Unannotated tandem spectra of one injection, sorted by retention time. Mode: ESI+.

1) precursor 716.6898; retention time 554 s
59.063 28
601.518 1
669.358 1
699.587 2
714.387 1
716.687 100

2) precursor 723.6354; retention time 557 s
59.064 27
355.189 8
367.336 4
368.332 66
384.326 13
551.322 5
607.371 11
608.554 37
663.468 25
664.629 6
670.708 6
688.630 17
688.699 11
723.643 100

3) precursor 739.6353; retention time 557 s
59.064 7
80.951 9
440.378 1
494.413 4
545.575 4
679.641 2
680.620 100
681.626 37

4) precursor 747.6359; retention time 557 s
59.063 13
88.077 6
90.092 2
382.322 1
553.287 5
640.647 9
680.620 12
681.622 35
687.628 29
747.628 100

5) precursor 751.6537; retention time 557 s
59.064 14
734.736 16
751.656 100

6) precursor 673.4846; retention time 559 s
358.333 18
358.358 6
369.114 3
548.021 5
638.614 100
639.617 7
640.599 3
640.630 5

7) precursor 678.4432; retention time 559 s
301.297 1
360.352 11
361.355 16
362.358 10
363.367 3
640.621 5
641.528 1
641.631 21
642.632 100
643.635 47
660.668 2

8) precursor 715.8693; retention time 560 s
59.063 100
181.088 3
369.369 4
459.346 3
633.578 10
633.600 3

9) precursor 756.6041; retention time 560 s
337.241 18
337.271 1
355.250 6
355.274 1
397.293 3
398.294 1
416.296 1
416.314 2
696.145 1
696.581 35
696.653 1
714.580 3
714.627 1
756.605 100

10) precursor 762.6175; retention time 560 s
343.255 2
463.377 2
465.393 10
491.408 9
573.487 9
601.517 1
680.617 100
702.599 6
745.630 2

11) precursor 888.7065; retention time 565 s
337.272 10
567.439 15
569.451 68
573.483 16
575.501 66
577.514 24
589.478 72
591.439 13
591.494 92
595.469 6
601.514 29
603.531 9
615.491 100
617.506 16
621.483 27
623.501 8
853.717 12
871.729 92

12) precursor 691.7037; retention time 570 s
59.062 14
166.131 1
203.115 1
360.358 1
361.356 3
370.349 3
370.366 2
374.361 1
497.294 3
633.551 2
655.648 3
656.649 21
656.682 3
673.651 1
673.680 1
674.652 6
674.676 2
691.701 100

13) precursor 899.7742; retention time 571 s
59.064 1
237.084 3
616.503 2
617.488 1
817.604 100
822.593 1
839.537 2
864.726 1
867.689 1
882.699 3
882.755 2

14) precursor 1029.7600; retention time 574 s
59.063 22
195.038 29
347.187 4
621.481 5
707.453 20
793.629 32
835.609 38
925.641 23
944.720 23
946.713 23
947.691 49
947.709 100
961.601 20
969.570 35
969.705 12
971.760 6
1012.868 18

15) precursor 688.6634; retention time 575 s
59.065 4
257.237 5
369.346 42
370.357 24
387.363 2
653.452 23
653.647 13
688.670 100

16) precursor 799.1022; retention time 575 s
217.017 52
227.054 5
235.026 1
259.080 1
393.039 2
411.045 100
511.358 5
587.057 4
605.073 31
781.658 7
799.098 20

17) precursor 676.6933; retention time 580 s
71.082 2
137.137 1
138.140 1
169.121 4
177.160 2
207.171 1
225.184 2
360.362 6
361.340 3
393.379 3
616.162 4
641.626 22
641.655 9
658.651 1
659.665 100
676.698 36

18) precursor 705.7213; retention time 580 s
59.062 18
123.113 2
147.117 4
175.153 3
195.039 5
260.241 4
301.224 8
369.350 36
369.374 1
370.354 39
451.345 10
645.660 5
670.647 14
670.667 5
670.698 8
688.571 7
688.663 4
705.714 100

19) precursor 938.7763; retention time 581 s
575.495 2
576.505 5
577.512 32
578.513 2
579.516 3
593.468 1
599.495 1
601.516 11
603.532 10
621.500 1
623.490 3
637.487 2
639.496 5
665.510 5
903.737 7
921.666 3
921.725 13
938.768 100

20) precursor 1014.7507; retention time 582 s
195.037 3
385.273 2
669.482 12
671.465 3
686.404 4
695.487 3
695.519 2
697.547 3
820.642 10
871.651 6
929.671 4
954.562 4
954.580 4
995.664 2
995.692 13
995.746 5
997.775 3
1014.753 100

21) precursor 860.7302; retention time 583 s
195.038 2
313.271 2
545.457 3
547.471 4
549.480 12
561.460 3
563.456 2
573.462 2
573.487 5
575.499 41
577.519 4
587.468 4
601.515 37
603.534 18
629.547 1
825.674 2
843.697 11
860.725 100

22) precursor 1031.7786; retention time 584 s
59.064 4
195.037 5
373.210 2
685.501 3
795.643 5
871.674 2
897.640 4
927.637 2
946.681 2
949.699 11
963.619 2
971.523 4
971.700 28
973.705 13
973.752 3
987.686 8
996.655 5
1031.775 100

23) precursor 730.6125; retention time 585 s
133.108 2
147.114 6
149.134 2
161.135 5
173.135 2
175.151 4
201.166 2
205.195 2
215.181 2
219.209 3
257.227 3
287.274 7
327.237 2
367.332 2
369.350 100
385.339 3
712.570 2
730.613 43

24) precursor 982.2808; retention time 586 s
59.063 3
222.086 3
281.048 4
282.046 2
341.018 3
342.021 2
356.063 2
357.062 2
416.032 3
430.092 4
431.083 5
503.092 3
505.105 2
643.444 3
669.484 3
899.677 7
971.696 36
982.279 100

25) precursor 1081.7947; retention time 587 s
59.062 8
195.036 27
373.217 7
845.657 11
871.681 7
887.690 13
897.682 10
897.704 9
899.704 7
923.710 23
947.696 22
999.691 10
999.725 8
1013.637 19
1013.657 10
1064.945 28
1078.315 8
1081.800 100

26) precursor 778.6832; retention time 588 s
479.407 6
481.422 12
491.410 3
493.421 4
505.421 8
507.437 15
519.437 5
521.457 10
533.451 6
535.468 7
547.468 4
575.501 5
577.513 3
589.517 4
603.526 4
743.615 16
761.627 5
778.683 100

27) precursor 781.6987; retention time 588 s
59.063 11
493.338 1
509.444 2
510.430 2
510.473 1
523.485 1
538.468 1
550.462 1
577.518 5
598.497 1
721.488 1
722.495 3
743.440 1
744.632 1
746.616 9
746.647 1
764.613 2
781.696 100

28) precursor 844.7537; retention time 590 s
545.451 26
546.454 72
547.463 86
548.471 78
549.476 77
570.459 18
571.459 27
572.473 31
573.478 41
574.487 17
575.493 30
576.505 24
577.507 27
597.485 12
598.488 41
599.490 66
809.689 16
827.699 100

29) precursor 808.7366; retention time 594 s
59.063 100
184.076 35
253.018 7
510.442 8
551.502 9
563.473 14
625.501 22
625.521 9
721.456 9
749.509 23
757.571 29
757.598 11
773.605 38
773.771 11
775.588 13
791.616 21
791.665 7
806.121 7

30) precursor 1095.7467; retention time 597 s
116.969 5
195.036 99
900.703 5
901.708 17
974.717 1
1095.745 100

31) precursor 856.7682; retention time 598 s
261.221 6
263.235 4
337.273 8
557.452 10
559.469 100
561.484 85
563.506 4
571.466 11
573.483 16
575.498 24
583.467 13
585.479 22
587.496 6
589.517 3
597.483 65
599.498 62
821.693 8
839.705 64

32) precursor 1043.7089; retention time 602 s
217.015 1
623.501 11
695.499 4
849.687 100
899.693 2
900.721 1
966.634 1
975.728 1
1026.675 2
1043.712 27

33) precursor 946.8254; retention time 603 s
295.244 3
313.252 8
337.273 8
597.485 7
599.501 86
600.505 8
601.509 12
623.498 6
624.501 5
625.510 9
626.521 4
627.521 4
647.499 14
649.516 100
651.531 16
911.741 7
929.752 71
943.735 5

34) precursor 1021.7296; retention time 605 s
116.966 4
195.035 100
311.235 4
647.493 5
648.503 8
649.517 15
675.525 23
676.534 48
695.485 6
696.509 4
699.528 4
700.536 5
724.529 3
875.714 4
900.713 4
939.731 3
1004.659 6
1004.769 16

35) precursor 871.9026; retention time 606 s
261.222 12
262.224 6
571.469 16
572.473 29
573.484 71
574.487 100
575.499 69
576.502 97
578.517 6
597.484 56
598.487 93
599.499 31
600.502 59
601.517 5
602.519 12
836.715 20
854.724 100
868.953 8

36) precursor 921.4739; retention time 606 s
311.236 7
337.274 5
339.288 4
575.500 100
576.504 59
599.496 7
601.516 33
602.520 19
621.483 15
622.487 10
623.499 21
624.502 14
647.500 19
648.504 13
649.513 8
650.519 6
903.736 13
904.742 22

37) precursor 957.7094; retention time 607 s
195.036 1
611.481 1
612.521 2
638.516 1
875.703 100
899.712 1
957.704 37

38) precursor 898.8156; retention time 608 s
575.492 6
576.504 6
577.506 6
597.482 13
598.487 41
599.493 70
600.502 83
601.507 100
602.518 43
603.521 46
624.500 5
625.506 8
626.518 4
627.520 6
863.730 11
880.739 4
881.741 93
895.877 4

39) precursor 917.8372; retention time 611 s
88.077 7
563.494 9
574.490 5
575.498 14
576.504 22
589.510 10
601.518 62
602.518 100
603.532 36
604.534 54
618.521 11
620.546 5
635.502 6
644.536 6
851.707 24
900.756 41
900.812 6
914.732 8

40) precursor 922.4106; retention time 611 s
311.235 6
313.263 8
575.499 90
576.503 100
577.506 21
599.499 16
601.514 20
623.498 33
624.501 20
625.514 45
627.528 5
647.498 10
648.502 29
649.513 24
651.529 13
887.744 4
904.739 18
905.751 48

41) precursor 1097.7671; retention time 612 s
116.969 3
134.979 1
152.990 1
195.036 76
217.017 1
268.993 1
847.729 2
877.730 1
901.729 2
902.690 2
902.724 9
903.724 51
952.743 1
1097.759 100

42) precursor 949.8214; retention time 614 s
295.241 3
313.251 9
314.255 5
337.272 4
339.288 6
599.496 6
600.501 11
601.515 57
602.519 92
603.522 5
604.529 5
649.514 39
650.518 78
651.529 36
652.533 75
914.759 8
932.772 100
946.743 6

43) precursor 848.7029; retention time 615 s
547.470 8
548.470 21
549.479 38
550.487 48
551.492 54
552.501 19
553.505 20
573.483 21
574.486 72
575.492 100
576.502 51
577.505 60
578.515 7
579.522 9
602.518 13
603.521 19
813.715 6
831.725 26

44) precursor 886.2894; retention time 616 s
563.499 6
564.500 16
576.505 10
578.509 5
581.832 67
582.827 8
586.486 10
588.508 9
590.516 8
597.487 6
598.486 9
600.505 8
611.504 9
612.497 12
613.888 30
850.727 5
868.729 20
886.291 100

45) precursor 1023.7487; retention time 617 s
116.968 6
143.119 3
195.036 100
599.499 2
601.515 5
677.554 15
678.545 30
696.501 4
873.770 5
877.720 6
878.715 3
903.748 2
941.746 4
963.739 9
963.767 3
1006.691 14
1006.785 6
1006.814 3

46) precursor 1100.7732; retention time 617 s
116.968 6
195.036 99
196.039 11
576.528 1
873.766 1
904.734 1
905.731 4
905.759 1
906.743 19
927.699 2
928.746 1
1100.778 100

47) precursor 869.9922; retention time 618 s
507.445 77
575.527 82
596.451 28
597.484 56
599.517 56
778.769 32
796.762 64
811.610 65
852.729 33
855.736 100

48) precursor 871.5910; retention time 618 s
267.209 14
285.220 22
551.525 26
552.501 100
573.501 18
575.482 64
575.505 62
576.509 16
577.516 85
579.517 21
597.473 35
598.498 59
599.498 75
600.513 32
601.511 24
601.534 11
854.716 19
855.727 38

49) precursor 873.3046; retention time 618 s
261.220 3
263.235 3
313.272 3
337.273 2
339.289 2
573.483 37
574.488 3
575.498 100
576.503 10
577.514 32
578.517 3
599.499 82
600.504 8
601.514 18
603.529 2
837.725 4
855.735 29
856.737 4

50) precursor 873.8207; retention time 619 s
261.221 6
263.236 6
313.272 5
339.289 3
573.483 35
574.487 56
575.498 76
576.501 100
577.514 32
578.518 55
599.499 63
600.502 96
601.515 15
602.518 33
604.532 4
838.731 13
856.738 74
870.956 7

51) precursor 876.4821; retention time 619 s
573.481 16
574.489 33
575.495 67
576.502 100
577.509 81
578.513 87
579.517 30
580.522 19
599.502 40
600.502 64
601.508 53
602.515 61
603.517 25
604.522 11
856.731 9
858.746 34
859.743 12
873.763 8

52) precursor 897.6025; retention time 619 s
239.237 4
293.228 3
294.229 2
311.235 6
312.238 2
313.274 7
314.278 3
551.499 88
552.503 100
576.507 2
577.515 7
578.519 10
598.485 2
599.500 2
623.496 35
624.502 53
879.746 4
880.735 23

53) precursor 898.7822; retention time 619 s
261.221 7
263.237 9
265.252 5
337.273 6
339.289 8
552.502 6
575.499 31
577.514 7
597.483 12
599.497 95
601.513 100
603.528 49
625.514 33
627.531 8
863.740 17
881.749 90
895.891 8
898.774 77

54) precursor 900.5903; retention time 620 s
263.236 3
575.498 6
576.501 11
577.507 9
598.485 4
599.498 32
600.503 80
601.510 95
602.518 100
603.523 84
604.534 22
605.538 16
625.515 4
626.518 11
627.522 10
865.747 7
882.755 16
883.759 59

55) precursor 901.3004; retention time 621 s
576.500 19
577.505 20
578.518 8
596.854 20
597.858 11
598.484 8
599.496 29
600.501 69
601.507 100
602.518 85
603.521 98
604.534 30
605.536 30
612.881 10
626.515 20
627.519 29
883.756 78
901.310 34

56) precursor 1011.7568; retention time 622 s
195.035 4
373.209 3
663.494 2
689.503 1
827.717 1
853.713 7
928.740 2
929.744 100
943.675 4
953.755 17
967.718 4

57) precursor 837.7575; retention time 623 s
59.064 5
239.235 2
521.444 1
523.467 14
536.464 1
538.479 1
538.503 2
549.482 21
551.502 12
555.491 2
563.491 3
564.504 2
564.522 2
566.521 3
576.494 1
577.512 18
578.523 3
837.753 100

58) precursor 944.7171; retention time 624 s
88.075 6
575.500 45
577.506 6
577.539 6
591.533 8
591.550 8
599.501 7
601.515 35
603.537 30
623.490 6
629.549 8
637.514 7
639.497 7
645.544 9
688.460 11
695.584 5
854.718 9
927.783 100

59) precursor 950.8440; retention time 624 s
311.236 6
313.248 5
339.287 7
575.498 7
601.514 38
603.531 66
604.535 100
605.537 94
627.531 8
648.501 14
649.508 23
650.517 23
651.528 89
652.534 11
653.544 40
915.770 6
933.780 79
947.748 5

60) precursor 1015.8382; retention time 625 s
59.063 5
575.496 2
577.515 1
603.526 1
853.718 10
854.707 1
881.739 1
895.672 1
895.710 2
930.754 7
933.753 1
952.667 1
955.717 38
956.719 1
998.680 1
998.745 1
1015.834 100

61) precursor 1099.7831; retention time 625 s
187.003 4
193.014 6
195.034 60
269.000 14
853.679 5
853.717 13
875.836 4
879.732 15
881.754 3
903.707 9
904.741 35
905.738 100
929.767 5
955.719 8
955.739 4
995.650 4
1055.741 3
1099.776 83

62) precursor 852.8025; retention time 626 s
239.237 7
549.483 35
551.495 56
552.498 36
553.503 39
554.510 39
555.513 29
575.496 47
576.504 25
577.020 5
577.510 100
578.508 98
579.517 71
580.527 23
581.529 15
603.530 16
606.532 5
607.542 7

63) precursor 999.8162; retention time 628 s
143.117 7
195.035 16
575.500 15
576.528 11
601.505 13
602.532 5
652.530 5
653.543 11
654.550 14
698.532 9
879.724 7
905.771 5
917.760 7
922.675 11
939.731 27
957.742 8
982.693 44
999.810 100

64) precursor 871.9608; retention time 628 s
59.082 6
195.034 51
573.485 39
575.503 29
576.494 39
598.492 20
601.520 39
854.737 100
868.969 36

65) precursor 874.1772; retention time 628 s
239.236 1
245.225 1
263.237 3
265.251 2
313.274 2
339.288 1
573.488 3
575.500 100
576.500 1
577.515 86
601.515 100
603.531 11
839.744 2
857.752 10
871.962 1

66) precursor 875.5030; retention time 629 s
263.236 5
265.251 3
313.272 3
339.288 2
573.483 3
574.485 2
575.498 98
576.502 49
577.513 88
578.517 43
601.514 100
602.518 51
603.530 14
604.534 9
840.741 3
857.751 10
858.755 15
872.960 3

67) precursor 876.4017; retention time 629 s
263.236 3
264.239 2
265.252 2
313.271 2
574.486 3
575.499 49
576.502 97
577.512 55
578.517 82
579.521 13
601.514 44
602.518 100
603.524 21
604.533 11
605.537 2
840.745 3
858.754 15
859.754 4

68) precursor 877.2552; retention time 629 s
263.236 2
264.240 2
265.250 2
574.486 2
575.500 26
576.504 79
577.508 100
578.519 69
579.522 71
580.526 2
601.517 19
602.520 73
603.523 93
604.533 9
605.537 9
841.747 3
859.759 18
873.972 2

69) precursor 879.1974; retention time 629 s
265.247 3
575.501 6
576.504 31
577.507 58
578.511 100
579.518 95
580.523 63
581.527 35
601.520 6
602.520 21
603.523 55
604.525 73
605.526 64
606.537 6
607.544 7
843.753 4
861.773 20
875.932 2

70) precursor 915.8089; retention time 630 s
59.064 26
609.861 2
610.869 26
611.875 31
612.882 20
613.885 8
614.894 1
898.769 1
905.742 2
912.866 2
915.804 100

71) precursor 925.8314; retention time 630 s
287.236 10
339.288 9
341.303 9
577.515 47
578.518 69
603.530 57
604.534 100
605.546 39
606.550 66
623.500 21
624.503 46
625.515 24
626.517 49
627.528 12
628.534 24
651.529 12
652.534 31
908.771 77

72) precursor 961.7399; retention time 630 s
59.064 1
577.523 1
578.522 2
603.524 1
604.531 2
606.553 2
624.495 1
626.519 2
876.930 1
879.734 100
961.736 27

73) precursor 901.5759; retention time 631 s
263.236 4
575.499 4
576.502 4
577.515 10
578.519 10
599.500 30
600.503 31
601.514 100
602.517 82
603.529 86
604.533 71
605.547 5
606.547 5
627.530 12
628.535 14
866.758 6
883.768 11
884.773 41

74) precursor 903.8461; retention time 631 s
59.063 5
577.510 5
578.516 7
579.522 8
580.524 6
600.499 14
601.510 36
602.516 67
603.523 94
604.529 100
605.538 73
606.541 56
607.556 4
628.533 5
629.536 10
630.541 10
868.768 6
886.781 47

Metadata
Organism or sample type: Mus musculus
Material: Plasma
Health: diabetic
Genotype: db/db diabetic
Method: positive ion mode
Project: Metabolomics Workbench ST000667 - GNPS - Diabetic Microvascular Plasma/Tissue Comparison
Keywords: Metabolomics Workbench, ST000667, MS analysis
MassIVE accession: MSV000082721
